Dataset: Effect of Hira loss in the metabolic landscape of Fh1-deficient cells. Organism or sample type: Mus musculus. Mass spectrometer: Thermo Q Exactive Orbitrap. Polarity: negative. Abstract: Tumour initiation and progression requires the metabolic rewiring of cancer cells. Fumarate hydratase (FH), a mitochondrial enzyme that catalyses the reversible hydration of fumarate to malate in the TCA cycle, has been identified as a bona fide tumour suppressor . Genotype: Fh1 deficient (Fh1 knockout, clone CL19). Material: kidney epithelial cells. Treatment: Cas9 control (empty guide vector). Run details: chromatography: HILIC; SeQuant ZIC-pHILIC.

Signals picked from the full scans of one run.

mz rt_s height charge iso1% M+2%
83.014 647 1.0e5 - - -
481.124 647 1.0e5 - - -
474.148 648 6.9e5 1 17 -
160.062 648 3.7e5 - - -
305.996 648 2.3e5 - - -
114.020 648 2.2e5 - - -
183.083 648 9.5e4 - - -
88.040 649 7.6e5 - - -
221.067 649 8.1e4 - - -
209.013 650 9.1e5 - - -
84.009 650 8.4e5 - - -
115.004 650 4.1e5 - - -
404.106 651 3.0e5 1 23 -
291.084 651 2.9e5 - - -
272.055 651 1.6e5 - - -
217.036 651 1.4e5 - - -
133.027 651 8.7e4 - - -
196.098 651 8.3e4 - - -
342.113 651 8.0e4 - - -
329.031 652 1.8e5 - - -
132.025 652 1.7e5 - - -
222.792 652 7.7e4 - - -
489.144 654 2.7e5 - - -
511.126 654 9.5e4 - - -
219.165 654 8.9e4 - - -
129.092 655 8.6e5 - - -
154.028 655 1.8e5 - - -
444.200 655 1.1e5 - - -
78.959 656 9.6e5 - - -
343.092 656 4.2e5 1 15 -
159.030 656 2.9e5 - - -
196.073 656 2.7e5 - - -
187.025 656 1.8e5 - - -
213.017 656 7.6e4 - - -
140.920 656 7.6e4 - - -
125.900 657 2.6e5 - - -
132.868 657 1.9e5 - - -
152.012 658 7.7e5 - - -
225.065 658 7.0e5 - - -
138.980 658 1.2e5 - - -
576.214 658 8.2e4 - - -
122.985 659 9.4e5 - - -
280.036 659 4.7e5 - - -
382.551 659 4.0e5 2 30 -
766.110 659 2.1e5 1 24 -
548.193 659 1.7e5 - - -
112.041 661 4.9e5 - - -
296.039 661 4.5e5 - - -
200.070 661 2.5e5 - - -
365.125 661 1.4e5 - - -
129.092 662 8.5e5 - - -
168.043 662 7.3e5 - - -
228.065 662 5.5e5 - - -
349.121 662 3.0e5 - - -
283.106 662 2.4e5 - - -
181.015 662 1.2e5 - - -
242.080 662 8.4e4 - - -
322.037 662 8.4e4 - - -
104.035 663 7.8e5 - - -
173.009 663 6.5e5 - - -
226.049 663 3.5e5 - - -
111.009 663 2.3e5 - - -
427.126 663 2.2e5 - - -
95.962 663 1.3e5 - - -
449.108 663 8.5e4 - - -
171.020 663 8.2e4 - - -
396.167 663 8.1e4 - - -
423.031 663 8.0e4 - - -
218.013 664 3.2e5 - - -
245.104 664 9.6e4 - - -
98.974 664 7.5e4 - - -
74.025 665 2.1e5 - - -
186.041 665 7.3e4 - - -
87.009 666 4.3e5 - - -
213.186 668 9.2e4 - - -
370.082 669 4.1e5 - - -
284.099 669 3.6e5 - - -
224.024 669 3.1e5 - - -
545.190 669 1.9e5 - - -
298.115 669 1.8e5 - - -
225.077 669 1.2e5 - - -
191.056 669 1.2e5 - - -
199.098 669 1.2e5 - - -
131.046 669 8.0e4 - - -
243.028 670 4.1e5 - - -
280.104 670 2.7e5 - - -
164.036 670 2.1e5 - - -
369.122 670 1.9e5 - - -
146.028 670 1.9e5 - - -
215.093 670 1.7e5 - - -
124.008 670 1.7e5 - - -
185.057 670 1.4e5 - - -
170.102 670 1.3e5 - - -
188.093 670 1.3e5 - - -
573.211 670 1.1e5 - - -
174.077 670 9.5e4 - - -
172.062 670 8.6e4 - - -
192.014 670 8.2e4 - - -
301.130 670 7.1e4 - - -
269.090 671 6.1e5 - - -
167.997 671 5.3e5 - - -
362.123 671 3.1e5 - - -
417.189 671 2.3e5 - - -
288.084 671 1.7e5 - - -
231.088 671 1.4e5 - - -
86.025 671 1.4e5 - - -
311.115 671 1.4e5 - - -
84.045 671 1.2e5 - - -
162.041 671 1.0e5 - - -
130.096 671 9.1e4 - - -
214.049 671 8.9e4 - - -
110.985 671 8.2e4 - - -
457.138 671 8.2e4 - - -
242.052 672 6.1e5 - - -
547.170 672 5.7e5 1 24 -
304.062 672 5.2e5 1 11 -
274.105 672 3.5e5 - - -
325.126 672 3.5e5 - - -
125.025 672 2.6e5 - - -
125.900 672 2.5e5 - - -
201.038 672 2.2e5 - - -
156.031 672 2.0e5 - - -
221.013 672 2.0e5 - - -
177.041 672 1.9e5 - - -
244.119 672 1.8e5 - - -
554.160 672 1.8e5 - - -
725.254 672 1.7e5 - - -
91.778 672 1.5e5 - - -
242.104 672 1.3e5 - - -
390.145 672 1.3e5 - - -
155.002 672 1.1e5 - - -
311.169 672 8.4e4 - - -
381.104 672 8.0e4 - - -
171.030 672 7.6e4 - - -
331.073 672 7.3e4 - - -
308.099 672 7.2e4 - - -
222.062 673 9.1e5 - - -
349.163 673 7.1e5 1 15 -
282.034 673 6.9e5 - - -
122.025 673 4.8e5 - - -
445.084 673 4.2e5 - - -
157.014 673 3.9e5 - - -
363.099 673 3.7e5 - - -
265.149 673 3.6e5 - - -
78.919 673 3.4e5 - - -
141.020 673 2.9e5 - - -
278.982 673 2.8e5 - - -
555.156 673 2.8e5 - - -
205.053 673 2.7e5 - - -
321.088 673 2.5e5 - - -
438.985 673 2.1e5 - - -
418.173 673 2.0e5 - - -
546.174 673 1.8e5 - - -
487.101 673 1.7e5 - - -
401.077 673 1.6e5 - - -
239.078 673 1.3e5 - - -
386.183 673 1.2e5 - - -
146.065 673 1.2e5 - - -
263.039 673 1.1e5 - - -
317.001 673 9.2e4 - - -
334.127 673 8.0e4 - - -
291.050 673 7.6e4 - - -
351.071 674 8.6e5 - - -
258.983 674 8.3e5 1 9 98
360.012 674 7.1e5 - - -
166.015 674 6.0e5 - - -
352.998 674 4.8e5 - - -
212.963 674 4.8e5 - - -
300.050 674 3.1e5 - - -
478.091 674 2.4e5 - - -
326.125 674 2.1e5 - - -
88.988 674 1.6e5 - - -
363.075 674 1.6e5 - - -
291.084 674 1.5e5 - - -
549.058 674 1.2e5 - - -
299.015 674 8.0e4 - - -
80.012 674 7.4e4 - - -
317.125 674 7.3e4 - - -
193.036 676 5.9e5 - - -
329.125 676 4.4e5 1 20 -
326.962 676 3.4e5 - - -
354.994 676 2.6e5 1 31 66
253.051 676 2.0e5 - - -
211.062 676 1.2e5 - - -
257.067 676 1.1e5 - - -
273.157 676 9.5e4 - - -
271.083 676 7.9e4 - - -
315.110 676 7.2e4 - - -
105.936 677 2.9e5 - - -
185.094 677 1.1e5 - - -
88.004 677 9.2e4 - - -
187.025 677 8.5e4 - - -
473.240 677 8.5e4 - - -
151.052 677 7.5e4 - - -
183.975 678 6.6e5 - - -
80.917 678 3.9e5 - - -
134.047 678 3.7e5 - - -
117.015 678 2.1e5 - - -
125.900 678 2.0e5 - - -
135.030 678 1.4e5 - - -
